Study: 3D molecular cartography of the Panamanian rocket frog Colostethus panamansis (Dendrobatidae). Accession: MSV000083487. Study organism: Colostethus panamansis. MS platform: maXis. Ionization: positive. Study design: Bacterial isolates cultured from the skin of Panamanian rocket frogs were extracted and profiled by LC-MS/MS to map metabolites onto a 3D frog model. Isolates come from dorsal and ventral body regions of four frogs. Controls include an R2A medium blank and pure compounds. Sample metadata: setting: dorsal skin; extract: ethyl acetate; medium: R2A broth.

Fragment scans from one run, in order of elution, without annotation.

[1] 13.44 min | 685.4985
553.399=100.0|552.404=61.2|665.537=51.1|609.467=50.6|359.074=49.7|355.121=44.7|323.226=35.7|608.491=34.0|226.074=32.9|441.271=32.6|497.352=30.9|341.065=29.2|121.114=28.1|237.196=28.1|111.094=27.8|241.147=27.2|551.385=27.2|672.381=27.2

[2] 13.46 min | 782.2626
357.114=100.0|356.116=84.2|355.113=71.1|299.099=51.5|361.074=41.8|223.091=36.2|301.101=34.9|225.091=33.0|359.099=32.1|300.106=31.6|362.075=29.2|224.090=27.1|358.114=26.7|432.143=25.1|359.067=24.6|360.073=23.4|343.052=22.9|341.061=22.5

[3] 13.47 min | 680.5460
495.330=100.0|551.403=94.3|607.468=78.7|663.539=51.4|552.402=40.7|496.334=28.7|664.542=25.6|608.475=25.3|439.257=18.7|553.412=9.7|440.257=7.4|497.335=6.7|383.192=5.9|665.538=3.7|664.606=3.0|677.582=3.0|366.236=2.9|384.200=2.8

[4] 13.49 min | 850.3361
355.117=100.0|359.078=55.2|299.099=39.6|371.151=30.0|223.091=28.9|285.046=27.0|356.119=21.1|357.119=15.3|445.181=15.2|341.067=14.3|373.152=12.7|429.142=11.8|267.036=11.7|430.141=11.6|286.044=10.8|372.155=10.0|281.091=9.2|361.077=9.2

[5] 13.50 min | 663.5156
495.329=100.0|551.398=94.6|607.464=32.7|496.328=29.0|439.258=28.8|608.477=25.9|383.192=19.2|440.266=16.8|552.400=9.6|661.540=8.6|279.119=8.5|327.122=8.5|553.385=8.2|233.203=8.1|246.151=7.7|158.997=7.2|337.281=6.8|227.032=6.6

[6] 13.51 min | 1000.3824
355.115=100.0|371.148=77.1|299.098=47.9|356.118=34.7|359.075=34.2|429.146=33.1|360.078=30.4|357.116=30.3|445.185=20.8|430.144=19.0|373.132=17.6|372.152=15.7|431.137=14.8|341.065=14.6|223.089=14.4|297.122=12.9|374.134=12.3|358.116=12.0

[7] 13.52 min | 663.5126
495.326=100.0|551.400=40.6|496.339=40.4|607.474=34.3|439.252=29.3|608.479=26.6|552.404=21.1|383.188=13.7|661.608=12.3|661.538=12.0|327.123=10.3|440.260=9.7|607.529=9.1|619.499=8.5|609.479=8.3|403.329=7.6|179.133=6.6|608.581=6.6

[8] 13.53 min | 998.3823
355.113=100.0|371.149=89.5|359.075=67.7|429.140=52.7|299.101=41.1|356.118=32.4|357.119=26.0|445.174=21.8|373.125=21.3|430.143=19.7|360.082=19.5|300.103=18.1|372.148=17.4|301.101=15.7|239.127=15.6|415.094=14.4|167.077=14.3|223.098=14.0

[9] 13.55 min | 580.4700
109.116=100.0|341.356=97.6|403.321=95.1|281.329=79.8|313.148=75.5|465.322=71.8|115.088=71.2|296.326=63.2|348.121=62.0|256.301=61.4|541.424=60.1|193.173=57.1|225.078=57.1|259.049=56.5|333.207=56.5|162.032=55.2|240.089=55.2|380.303=55.2

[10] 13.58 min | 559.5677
322.282=100.0|340.292=75.4|132.081=44.9|209.214=21.9|114.069=20.3|358.300=18.8|200.090=17.2|169.137=16.2|181.104=14.5|279.196=14.5|342.274=14.3|293.233=13.8|165.018=13.7|211.220=13.3|187.164=13.1|557.408=13.1|323.286=13.0|379.254=13.0

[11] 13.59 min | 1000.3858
355.117=100.0|359.075=51.8|371.149=49.3|356.116=31.5|299.099=30.0|429.149=26.2|357.109=23.1|445.174=22.6|285.047=21.4|225.070=17.0|223.094=16.8|373.143=15.5|372.143=13.8|360.067=13.6|239.123=11.4|167.075=11.0|447.162=10.3|374.138=10.1

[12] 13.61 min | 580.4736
380.289=100.0|282.315=76.0|578.725=72.4|577.454=39.1|193.171=38.4|231.094=31.2|257.172=31.2|193.041=30.9|303.191=30.3|323.175=29.4|137.078=29.1|248.033=29.1|222.147=26.7|389.388=26.4|147.016=26.1|299.341=26.1|543.043=25.5|183.084=24.9

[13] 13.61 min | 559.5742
340.289=100.0|322.279=71.8|209.111=46.3|209.215=45.6|219.064=45.3|132.088=44.6|397.213=41.8|259.129=41.1|133.085=37.6|133.121=37.6|356.116=37.3|132.074=34.8|541.471=34.8|517.304=34.5|287.210=34.1|265.224=33.8|517.345=33.1|269.176=32.7

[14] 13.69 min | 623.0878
540.079=100.0|558.085=46.3|541.085=42.9|478.042=39.2|394.022=29.1|331.999=27.2|289.985=24.6|476.050=24.4|354.003=22.7|456.051=19.2|479.055=17.3|416.020=14.9|374.016=13.9|414.045=13.3|295.187=13.2|267.973=12.8|126.007=11.9|351.997=11.6

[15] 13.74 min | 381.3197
291.208=100.0|336.271=93.9|234.145=81.7|337.281=35.2|180.122=29.0|279.207=22.7|379.318=20.2|235.179=20.1|126.107=18.5|178.148=17.9|225.199=17.3|308.232=17.3|205.081=17.0|112.096=16.3|336.336=15.8|319.177=15.4|323.205=14.7|269.041=14.2

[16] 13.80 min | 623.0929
540.075=100.0|414.028=42.9|478.051=41.2|394.017=37.2|558.082=28.1|289.980=24.8|541.075=24.8|456.050=24.3|416.030=21.0|619.459=20.0|476.047=18.4|128.005=18.0|245.042=16.6|621.591=16.3|309.992=15.7|331.997=15.7|352.023=15.0|587.234=14.8

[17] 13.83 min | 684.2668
359.074=100.0|299.097=67.3|355.114=56.4|181.107=49.2|239.123=44.9|341.057=44.9|207.060=25.1|373.129=24.3|225.071=23.9|167.084=23.2|357.111=23.0|240.122=22.7|607.496=22.3|429.137=21.6|221.111=21.5|607.450=21.5|681.356=21.1|360.080=20.1

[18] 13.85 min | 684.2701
359.074=100.0|239.127=40.0|360.069=39.9|225.072=38.3|429.147=30.9|355.112=30.2|240.119=28.9|341.058=26.7|681.376=26.6|221.115=26.3|430.154=24.7|299.102=22.5|167.076=21.4|137.074=20.1|441.334=16.9|285.047=16.8|361.071=16.4|682.361=16.3

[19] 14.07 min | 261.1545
127.074=100.0|189.121=90.6|133.092=76.5|259.226=75.9|135.025=73.8|148.108=73.2|134.111=72.5|145.091=71.1|206.077=65.8|133.007=64.4|203.129=62.4|151.148=61.1|162.119=59.1|150.045=57.0|163.134=57.0|179.128=56.4|195.132=55.7|242.174=54.4

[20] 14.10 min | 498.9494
158.983=100.0|226.978=67.6|248.025=17.8|222.039=11.8|497.436=7.4|121.002=6.6|204.025=5.8|260.227=5.7|343.154=5.5|227.983=5.4|276.068=5.4|216.949=5.3|229.030=5.3|231.090=5.3|360.236=5.2|299.015=5.1|192.097=5.1|250.026=5.1

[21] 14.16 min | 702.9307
226.981=100.0|158.985=18.8|362.975=15.0|430.970=6.4|294.979=6.4|227.985=3.3|216.957=2.2|363.986=1.9|498.970=1.5|228.980=1.2|699.532=1.2

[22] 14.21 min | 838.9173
226.980=100.0|362.974=46.3|430.970=36.2|294.977=11.2|498.966=9.4|158.984=8.8|566.961=4.5|227.983=3.5|363.977=3.2|634.957=2.3|431.970=2.0|702.953=1.1

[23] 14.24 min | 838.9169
226.980=100.0|362.972=41.9|430.971=41.9|158.984=13.1|294.978=9.0|498.970=6.5|566.962=4.3|227.984=3.7|363.973=3.2|432.976=2.1|364.977=1.9|431.981=1.7|510.330=1.6|702.965=1.6|634.953=1.6|242.956=1.4|362.929=1.4|770.947=1.3

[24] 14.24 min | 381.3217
336.272=100.0|291.207=87.8|234.143=44.9|126.107=23.7|236.159=19.9|279.205=19.2|225.189=17.7|180.122=16.3|337.271=16.2|206.145=11.0|292.211=9.9|263.175=9.3|178.106=8.4|112.088=7.2|322.254=7.0|235.145=6.9|293.223=6.9|127.113=5.7

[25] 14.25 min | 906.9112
226.981=100.0|430.968=51.1|362.973=47.2|294.977=9.8|498.963=9.3|566.959=6.8|227.985=5.5|363.978=5.0|158.985=4.8|288.119=3.7|634.959=3.7|702.962=3.7|603.604=3.2|242.957=3.0|106.968=3.0|432.976=2.8|308.101=2.8|740.425=2.5

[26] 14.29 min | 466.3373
325.316=100.0|294.317=25.0|326.316=17.9|97.114=7.0|99.002=7.0|371.198=6.9|353.322=5.7|397.160=5.2|95.098=5.0|234.252=4.9|309.133=4.8|107.100=4.7|420.206=4.4|288.908=4.3|253.280=4.3|385.226=4.2|120.090=4.2|198.137=4.2

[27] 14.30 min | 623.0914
540.076=100.0|478.052=36.7|558.089=28.7|394.018=23.5|476.056=21.8|416.029=17.8|456.050=15.2|331.999=14.9|414.035=14.4|541.083=9.2|354.001=9.1|458.043=9.0|352.004=7.3|290.968=7.1|287.982=6.4|269.969=5.1|311.990=4.9|457.041=4.8

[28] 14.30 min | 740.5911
164.030=100.0|603.614=89.2|599.579=59.3|697.569=49.8|577.597=49.3|120.980=33.7|600.581=27.7|226.980=17.5|149.151=15.8|265.286=15.3|441.284=14.9|158.984=13.4|737.568=13.1|216.967=12.8|578.591=11.3|200.985=10.7|691.600=10.6|182.034=10.4

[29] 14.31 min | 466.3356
325.314=100.0|326.324=19.9|294.317=17.0|295.317=6.2|200.156=5.7|311.208=5.6|116.051=5.5|179.086=5.5|109.111=5.1|283.178=5.1|433.255=5.0|338.087=4.7|417.306=4.7|268.050=4.6|210.212=4.5|144.103=4.3|180.994=4.3|209.108=4.2

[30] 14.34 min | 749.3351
604.618=100.0|605.626=92.9|718.374=70.1|740.350=60.4|741.355=55.9|717.860=54.1|719.851=54.1|140.086=53.5|691.311=49.3|709.847=47.8|731.355=40.9|717.359=39.6|305.188=35.7|606.629=35.7|719.348=34.9|622.286=33.9|718.892=33.3|703.799=32.5

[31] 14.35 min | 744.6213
603.611=100.0|604.613=36.4|164.030=17.9|605.629=16.5|600.572=10.0|599.575=9.0|718.340=7.7|741.628=6.9|606.623=6.0|155.033=6.0|265.285=5.6|219.230=5.4|698.554=5.2|723.427=5.0|357.237=4.9|687.324=4.8|579.586=4.7|664.146=4.6

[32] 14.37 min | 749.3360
740.352=100.0|718.354=80.7|718.848=48.5|604.607=45.2|605.631=36.7|719.362=35.8|727.359=31.3|740.846=28.1|131.103=28.0|709.346=26.2|606.628=23.7|700.855=20.8|175.098=20.6|501.244=20.6|700.347=19.6|726.356=18.7|111.095=18.5|570.283=18.5

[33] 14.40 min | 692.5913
551.574=100.0|549.558=41.3|552.581=40.0|239.264=22.3|282.323=18.0|550.562=11.5|553.573=10.8|333.117=10.5|98.008=9.7|147.022=8.7|205.046=8.5|550.483=8.3|284.954=8.0|221.258=7.9|368.200=7.5|317.234=7.5|313.319=7.2|259.050=7.1

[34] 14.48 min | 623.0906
540.076=100.0|478.051=39.8|558.089=32.5|476.054=29.8|394.022=25.4|456.047=22.8|416.027=18.2|414.028=17.8|541.077=13.8|289.979=10.2|458.042=9.5|331.997=8.5|352.004=7.9|245.969=6.6|333.994=6.0|330.003=5.8|412.035=5.5|559.092=5.5

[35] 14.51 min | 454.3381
313.318=100.0|282.317=26.7|314.321=11.3|152.075=8.9|136.084=6.3|309.158=5.5|155.033=5.2|211.170=4.9|312.219=4.9|373.866=4.9|235.130=4.9|214.043=4.8|153.052=4.7|181.017=4.7|261.072=4.7|315.313=4.6|153.084=4.6|264.047=4.6

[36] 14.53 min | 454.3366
313.314=100.0|282.320=21.1|314.323=18.2|155.029=7.1|231.054=5.8|115.992=5.6|183.173=5.0|208.095=5.0|323.985=4.8|299.040=4.6|171.064=4.5|313.131=4.4|95.101=4.4|290.180=4.3|292.193=4.3|152.075=4.3|231.111=4.2|289.980=4.2

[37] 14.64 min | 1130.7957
595.448=100.0|613.463=72.6|726.556=58.1|596.460=44.3|795.592=39.8|727.567=38.3|908.694=35.5|514.380=31.4|614.464=30.3|496.362=29.8|813.616=29.6|284.260=25.6|518.391=24.8|1013.745=23.6|909.672=16.0|413.317=15.5|796.601=15.5|909.717=15.0

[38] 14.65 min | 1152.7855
914.978=100.0|583.313=89.8|1102.890=89.0|946.306=73.0|749.946=71.5|880.026=71.5|919.155=68.6|644.837=67.2|214.050=66.4|356.144=65.7|369.141=65.7|1095.978=65.0|1107.359=64.2|910.923=62.1|931.937=61.3|965.231=59.9|919.251=58.4|1132.585=58.4

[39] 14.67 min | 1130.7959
595.448=100.0|613.462=77.8|908.691=47.5|726.557=42.5|496.367=38.5|795.587=34.0|614.471=32.5|596.445=24.6|909.689=23.8|813.600=23.6|284.257=23.1|727.564=20.8|518.383=17.0|1013.744=14.4|514.378=14.0|796.593=13.3|497.364=12.9|256.259=12.3

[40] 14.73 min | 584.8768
535.363=100.0|535.862=57.2|526.351=44.1|256.261=42.5|575.901=37.9|379.254=34.2|558.082=30.9|492.337=25.3|576.383=25.0|536.359=24.6|569.884=19.8|570.388=18.0|284.265=17.8|435.292=15.9|495.461=15.2|443.779=14.9|536.865=13.9|180.056=13.3

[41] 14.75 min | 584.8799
535.355=100.0|526.357=28.8|575.890=26.5|558.095=22.6|576.397=21.8|378.748=21.6|491.834=18.2|307.190=18.0|468.827=18.0|535.857=17.6|257.260=16.9|537.861=14.9|472.979=14.5|356.734=14.0|472.006=13.1|489.815=13.0|284.254=12.8|505.344=12.4

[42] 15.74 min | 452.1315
152.076=100.0|240.103=33.4|136.077=32.2|238.122=25.5|194.087=23.1|192.112=18.0|193.108=15.4|176.078=13.9|222.088=12.7|191.103=12.4|163.071=11.7|209.151=11.7|220.111=11.5|153.063=10.8|298.119=9.3|394.924=8.9|171.096=8.4|326.215=8.4

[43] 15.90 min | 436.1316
178.096=100.0|224.108=58.4|179.101=13.8|152.075=8.4|190.101=8.3|147.127=8.1|132.095=7.7|311.189=7.4|259.106=7.0|123.051=6.9|231.143=6.5|169.122=6.3|390.254=6.3|346.941=6.0|253.113=5.9|389.249=5.6|332.091=5.6|136.077=5.4

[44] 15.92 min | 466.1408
254.121=100.0|178.095=45.0|208.108=41.6|190.100=28.6|236.105=15.5|152.076=13.3|255.121=7.4|153.062=5.6|291.985=5.2|300.109=4.9|431.974=4.9|282.120=4.9|136.095=4.7|300.052=4.4|227.116=4.1|313.945=4.1|286.982=4.0|284.168=3.9

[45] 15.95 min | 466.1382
254.120=100.0|208.109=65.8|190.097=55.1|178.096=41.4|236.107=22.6|152.076=9.0|179.092=8.5|209.101=7.7|255.128=7.2|237.108=6.7|406.744=6.6|154.956=6.3|98.995=6.1|171.124=5.8|112.066=5.7|366.040=5.3|382.883=5.2|256.124=4.9

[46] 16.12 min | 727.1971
152.077=100.0|364.112=29.9|622.109=10.5|153.071=6.1|97.046=5.3|499.786=5.3|219.140=4.8|254.126=4.8|252.155=4.5|386.089=4.4|314.163=4.3|340.120=4.3|138.066=4.1|295.149=4.1|497.783=4.0|586.591=3.9|110.065=3.8|478.041=3.8

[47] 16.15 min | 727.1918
152.076=100.0|364.115=46.0|365.118=10.1|622.112=8.6|153.076=6.8|302.175=4.2|386.100=4.2|342.017=3.9|144.086=3.8|278.138=3.5|696.892=3.4|606.366=3.2|167.114=3.1|120.100=2.8|312.171=2.8|534.957=2.8|172.105=2.8|279.154=2.8

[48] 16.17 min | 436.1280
178.093=100.0|224.109=44.6|306.028=36.8|152.072=23.4|288.017=14.0|147.132=12.7|420.086=11.5|129.123=9.8|225.108=9.6|195.104=8.9|402.042=8.4|234.115=8.3|324.042=8.3|208.046=7.9|285.979=7.8|224.147=7.7|160.024=7.6|180.097=7.6

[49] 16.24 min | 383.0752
152.079=100.0|306.031=69.2|288.019=51.2|324.049=20.0|174.061=14.1|180.082=12.1|120.983=11.8|153.077=10.8|366.046=9.3|364.111=9.2|178.071=8.8|156.964=8.7|216.915=8.1|139.069=7.7|235.030=7.7|314.162=7.7|160.025=7.6|303.142=7.4

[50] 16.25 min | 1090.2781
364.114=100.0|152.077=59.2|727.207=30.1|365.119=23.9|728.232=13.0|386.098=10.6|153.078=5.4|328.198=5.3|406.116=5.3|820.055=5.1|112.070=5.0|648.191=4.9|729.199=4.5|731.291=3.8|671.553=3.5|612.061=3.5|774.120=3.5|235.032=3.4

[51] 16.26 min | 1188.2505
364.113=100.0|727.223=42.6|365.112=23.3|152.075=20.4|728.209=13.9|386.090=13.7|1090.309=9.1|204.117=6.0|723.159=5.8|729.216=5.7|1152.153=5.7|966.175=5.3|581.295=5.1|1091.356=5.1|246.175=5.0|1043.221=4.7|911.200=4.5|975.276=4.3

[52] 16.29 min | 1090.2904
364.114=100.0|152.077=49.6|727.209=34.3|365.117=13.7|728.205=7.7|366.109=6.5|728.245=5.1|135.046=5.0|622.107=4.4|177.088=4.0|515.183=4.0|791.614=3.8|959.952=3.7|556.107=3.6|153.089=3.6|1031.885=3.5|364.064=3.5|733.357=3.5

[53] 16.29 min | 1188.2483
364.114=100.0|727.223=35.2|365.114=14.8|728.215=13.6|152.074=12.1|254.115=7.0|175.066=6.5|245.149=6.4|516.184=6.1|153.080=5.5|729.237=4.9|204.119=4.5|488.092=4.5|1019.071=4.4|766.195=4.3|1081.149=4.3|1016.888=4.0|1056.975=4.0

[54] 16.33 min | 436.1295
178.096=100.0|224.109=55.2|288.020=26.9|306.029=25.7|152.076=17.1|241.111=10.6|194.100=10.1|238.974=9.2|179.099=9.1|321.997=8.8|270.000=8.0|286.179=7.4|136.081=7.1|213.047=7.1|303.963=7.1|135.045=7.0|177.062=6.9|339.009=6.9

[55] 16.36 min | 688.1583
152.076=100.0|364.115=19.0|201.149=11.9|153.078=10.9|152.053=9.0|208.123=8.1|442.977=7.9|325.183=6.7|306.941=6.7|460.006=6.2|671.359=6.2|174.060=6.0|249.123=6.0|110.061=6.0|602.881=6.0|323.255=5.9|329.032=5.8|136.142=5.8

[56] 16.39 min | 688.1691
152.077=100.0|364.108=12.1|365.123=10.3|349.060=5.7|311.086=5.7|590.191=5.2|424.057=5.1|651.629=4.9|194.154=4.8|274.309=4.7|314.156=4.7|129.120=4.7|206.091=4.6|542.773=4.6|153.086=4.5|153.062=4.4|119.029=4.3|116.082=4.1

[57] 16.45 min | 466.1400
254.124=100.0|178.096=54.3|208.112=42.8|190.096=39.2|236.107=34.3|152.077=30.5|255.127=22.5|191.106=14.0|194.093=8.7|213.047=7.6|189.996=6.6|210.141=6.5|418.446=6.5|192.106=6.4|230.114=6.0|273.085=5.9|250.107=5.8|257.014=5.4

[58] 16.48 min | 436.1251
178.098=100.0|224.108=96.6|306.027=22.0|194.093=17.2|240.108=16.4|222.089=12.6|153.067=11.0|165.023=10.9|177.072=10.6|288.026=9.7|420.081=8.6|152.082=8.1|360.728=7.7|339.009=7.4|152.102=7.0|409.010=7.0|303.990=6.9|305.172=6.6

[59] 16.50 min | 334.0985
136.079=100.0|112.065=79.9|152.075=38.9|97.041=9.0|191.037=6.5|105.046=6.2|246.033=5.7|113.060=5.6|154.089=5.6|314.095=4.8|125.010=4.7|111.955=4.7|245.106=4.6|330.100=4.3|135.031=4.0|105.118=3.9|137.078=3.9|318.980=3.9

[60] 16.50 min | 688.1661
152.077=100.0|364.118=23.8|153.081=13.1|174.063=2.5|152.051=1.9|200.990=1.7|399.058=1.7|297.235=1.6|450.281=1.6|319.926=1.5|136.096=1.5|199.111=1.5|231.111=1.5|367.000=1.5|402.116=1.5|213.157=1.4|185.025=1.4|637.335=1.4

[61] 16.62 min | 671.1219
347.070=100.0|348.073=13.4|235.032=12.1|480.054=7.4|152.075=6.7|208.092=6.2|304.058=6.1|267.096=5.9|432.291=5.7|136.078=5.3|556.150=5.3|401.676=5.2|177.017=4.9|575.326=4.9|365.083=4.8|246.101=4.7|444.084=4.6|336.126=4.6

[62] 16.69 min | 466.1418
208.111=100.0|254.122=93.3|178.096=69.6|190.097=48.4|236.112=34.8|152.073=31.1|179.096=12.1|268.092=10.8|413.349=9.3|369.102=8.6|255.117=8.4|215.003=7.8|265.137=7.8|248.946=7.7|208.984=7.6|137.023=7.3|209.111=7.2|191.104=6.9

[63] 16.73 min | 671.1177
152.077=100.0|347.072=94.3|112.065=18.7|97.041=13.7|348.120=13.3|235.029=13.3|348.078=6.8|119.026=6.6|623.112=6.2|331.109=6.1|136.075=5.6|132.106=5.5|262.140=5.4|258.097=5.2|177.023=5.0|125.055=4.7|331.241=4.7|349.127=4.6

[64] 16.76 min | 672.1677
152.077=100.0|347.072=29.7|153.079=14.4|348.121=7.8|119.026=6.7|348.088=6.1|429.051=4.2|293.091=3.9|328.080=3.6|324.108=3.5|101.874=3.1|178.093=3.0|203.048=2.9|199.072=2.8|97.039=2.6|511.129=2.6|235.099=2.5|153.133=2.5

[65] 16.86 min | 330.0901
112.066=100.0|136.080=90.7|149.080=26.5|137.079=19.4|113.065=19.2|177.020=11.6|183.122=7.5|195.023=7.2|249.039=6.9|95.039=6.9|178.026=6.9|288.011=6.5|120.055=6.4|105.044=6.2|110.046=6.2|286.941=5.7|153.066=5.7|98.034=5.6

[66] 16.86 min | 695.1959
622.112=100.0|152.077=97.2|623.107=21.0|348.108=14.6|174.062=11.9|558.085=11.0|347.070=10.0|153.079=9.1|219.040=9.1|349.136=9.1|175.073=8.1|415.242=7.8|639.916=7.5|580.979=7.4|297.137=7.0|151.975=6.9|250.186=6.9|208.054=6.5

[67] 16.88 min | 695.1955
622.111=100.0|152.076=82.8|623.117=23.9|542.138=13.0|348.114=12.3|254.123=8.3|585.988=7.8|95.041=7.5|208.091=7.2|331.112=6.8|566.286=6.7|624.126=6.3|540.053=6.1|215.206=5.6|255.120=5.6|321.085=5.6|268.098=5.5|482.058=5.4

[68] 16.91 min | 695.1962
622.110=100.0|152.077=87.5|623.113=17.3|348.112=10.5|232.108=7.2|153.085=5.8|219.026=5.1|349.110=5.0|370.109=5.0|404.079=4.9|252.138=4.6|174.063=4.4|391.092=4.3|350.130=4.2|517.138=4.2|288.076=4.1|112.067=4.0|506.295=4.0

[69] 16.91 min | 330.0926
136.079=100.0|112.066=47.0|113.070=19.0|97.040=7.2|137.077=7.0|178.021=6.7|98.988=4.9|177.019=4.5|152.081=4.3|255.041=3.9|99.002=3.8|120.044=3.8|98.042=3.7|114.072=3.7|249.039=3.4|153.056=3.2|149.112=3.2|105.042=3.1

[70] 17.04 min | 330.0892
136.079=100.0|112.066=50.9|149.078=27.9|113.070=20.0|137.075=13.5|177.021=10.5|152.078=7.8|106.050=7.0|151.101=7.0|209.941=7.0|274.858=6.9|227.068=6.8|283.059=6.8|282.175=6.7|97.035=6.6|173.008=6.3|119.047=6.0|162.088=5.8

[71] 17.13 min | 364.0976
152.076=100.0|136.080=13.7|112.063=11.0|153.080=8.2|266.024=6.4|210.993=5.9|165.008=4.6|97.046=4.4|303.046=4.4|330.970=4.3|151.069=4.0|272.019=4.0|306.003=3.9|125.115=3.8|322.063=3.7|135.048=3.6|206.954=3.6|287.013=3.6

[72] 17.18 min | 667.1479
622.104=100.0|623.100=18.8|540.074=17.5|152.074=12.9|112.063=10.2|558.080=8.0|205.120=6.1|127.059=5.2|136.095=5.0|399.970=4.4|456.052=4.4|307.999=4.2|404.060=3.9|441.970=3.9|569.145=3.9|185.063=3.8|499.570=3.5

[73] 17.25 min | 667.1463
622.116=100.0|623.125=24.8|152.074=15.6|112.064=6.5|540.080=6.2|540.037=5.7|136.082=5.6|476.069=5.5|269.982=5.0|558.095=4.8|301.000=4.6|571.819=4.4|168.019=4.4|460.446=4.3|375.025=4.0|455.912=4.0|459.075=4.0|328.911=4.0

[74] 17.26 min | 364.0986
152.077=100.0|112.064=30.0|136.081=14.9|153.063=13.7|135.049=11.9|250.119=10.1|232.982=9.3|288.931=8.4|178.968=7.6|248.004=7.5|95.038=7.4|207.001=6.5|251.991=6.5|295.980=6.5|176.938=6.3|316.009=6.3|345.935=6.3|205.105=6.2
